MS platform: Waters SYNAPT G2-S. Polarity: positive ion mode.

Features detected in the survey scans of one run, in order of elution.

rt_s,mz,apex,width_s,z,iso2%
902,849.2480,3.0e3,30,-,-
902,796.3916,2.7e3,26,-,-
902,765.3777,2.4e3,22,-,-
902,781.3072,2.3e3,26,-,-
906,404.1736,7.0e3,29,-,-
906,360.1838,3.8e3,21,-,-
911,331.1465,2.1e3,21,-,-
911,261.1436,2.1e3,33,-,-
915,246.1808,8.3e3,42,-,-
915,619.2523,7.3e3,46,1,-
915,205.1546,6.2e3,25,-,-
915,476.2759,2.5e3,29,-,-
915,258.1097,2.3e3,29,-,-
915,542.1452,2.0e3,29,-,-
920,412.2469,2.3e3,29,-,-
920,297.1438,2.1e3,34,-,-
920,783.6489,1.4e3,26,-,-
920,846.6551,1.2e3,21,-,-
923,381.0784,6.4e3,34,-,-
923,104.1070,3.6e3,38,-,-
923,385.7243,2.3e3,21,-,-
923,375.0961,1.2e3,16,-,-
923,326.3755,8.9e2,45,-,-
927,296.0651,6.5e3,29,-,-
927,162.1124,4.0e3,79,-,-
927,380.0937,3.7e3,26,-,-
927,442.7552,3.0e3,17,-,-
927,307.0435,2.8e3,38,-,-
927,236.9921,1.7e3,21,-,-
927,364.1208,7.1e2,21,-,-
932,423.0875,1.8e3,37,-,-
932,786.5997,1.5e3,25,-,-
932,838.2388,1.4e3,17,-,-
932,785.5976,1.4e3,25,-,-
932,551.3271,1.1e3,25,-,-
932,519.1767,1.0e3,29,-,-
932,166.1070,9.4e2,24,-,-
935,787.6199,3.4e3,33,1,-
935,773.6030,2.3e3,17,-,-
935,799.6159,2.0e3,22,1,-
